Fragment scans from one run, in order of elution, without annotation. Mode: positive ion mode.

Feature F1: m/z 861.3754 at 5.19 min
strong (>30%): 149.071 155.070 193.097 217.107 219.076 259.107 365.170
medium (5-30%): 107.070 111.044 156.073 173.081 175.050 175.087 213.102 231.113 241.096 261.133 303.133 323.113 433.206 581.270 861.374

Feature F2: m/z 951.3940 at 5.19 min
strong (>30%): 951.393
weak (<5%): 155.072 173.081 217.110 473.197 759.343 777.348 907.401 908.404

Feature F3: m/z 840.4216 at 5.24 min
strong (>30%): 113.060 155.070 217.107
medium (5-30%): 111.044 129.055 156.074 173.081 261.133 329.159 389.180 433.207 434.209 649.307 650.310
weak (<5%): 83.050 114.064 127.077 129.093 175.097 199.096 218.114 545.269

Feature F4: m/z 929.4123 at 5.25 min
strong (>30%): 155.070 173.081 217.107 219.076
medium (5-30%): 83.050 111.044 129.055 156.073 261.133 281.113 389.180 433.206 435.174 649.305 929.412
weak (<5%): 127.075 199.096 218.110 220.079 263.102 325.139 434.209

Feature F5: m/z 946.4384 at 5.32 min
strong (>30%): 155.070 173.081 217.107 219.076
medium (5-30%): 83.050 107.071 111.044 129.055 156.073 220.079 261.133 281.113 325.139 389.180 433.206 435.174 649.306 929.411
weak (<5%): 199.096 218.110 263.102 434.210

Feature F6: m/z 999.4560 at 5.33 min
strong (>30%): 111.044 155.070 173.081 217.107 259.107 401.180
medium (5-30%): 83.050 129.055 149.071 156.074 185.081 193.097 213.106 229.107 231.113 303.140 365.171 389.180 433.206 617.281 833.377 999.453

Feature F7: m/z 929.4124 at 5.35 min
strong (>30%): 155.070 173.081 217.107 219.076
medium (5-30%): 83.050 111.044 156.073 220.079 261.133 281.113 325.139 389.180 433.206 649.306
weak (<5%): 107.070 127.075 129.055 199.096 218.110 263.102 434.210 435.174

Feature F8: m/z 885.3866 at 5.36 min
strong (>30%): 155.070 173.081 217.107 219.076
medium (5-30%): 83.050 111.044 129.055 156.073 220.079 261.133 263.102 281.113 325.139 389.180 433.206 435.174 605.280 885.384
weak (<5%): 107.070 127.075 218.110 237.087

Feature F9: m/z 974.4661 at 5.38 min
strong (>30%): 155.070 217.107 219.076
medium (5-30%): 83.050 111.044 129.055 156.074 173.081 261.133 281.113 325.139 389.180 433.206 434.210 435.174 649.306 929.411 930.414
weak (<5%): 107.071 218.110 220.079 650.310

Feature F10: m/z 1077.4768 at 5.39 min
strong (>30%): 155.070 217.107 219.076 259.107
medium (5-30%): 83.050 111.044 129.055 149.071 156.074 173.081 175.050 175.087 193.097 213.102 241.097 261.133 303.133 323.113 365.170 433.206 581.270 1077.476

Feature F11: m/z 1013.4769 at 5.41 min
strong (>30%): 155.070 259.107
medium (5-30%): 83.050 111.044 129.055 149.071 156.074 173.081 175.050 193.097 213.102 217.107 231.113 241.097 251.080 260.111 303.133 361.117 365.170 433.207 475.206 1013.468

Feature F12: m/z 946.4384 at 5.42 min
strong (>30%): 155.070 173.081 217.107 219.076
medium (5-30%): 83.050 111.044 156.074 261.133 281.113 325.139 389.180 433.207 434.209 435.184 649.306 929.411 930.417
weak (<5%): 107.072 218.110 220.080 263.103 650.310

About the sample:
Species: Homo sapiens
Instrument: Q Exactive
Preparation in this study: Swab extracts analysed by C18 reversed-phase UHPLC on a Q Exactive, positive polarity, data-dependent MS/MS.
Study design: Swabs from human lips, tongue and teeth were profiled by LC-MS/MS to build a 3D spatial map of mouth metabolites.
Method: C18 RP-UHPLC, Q Exactive, positive mode
Material: mouth swab
Study: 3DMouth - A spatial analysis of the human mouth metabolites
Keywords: Human, Swab, Mouth, Teeth
MassIVE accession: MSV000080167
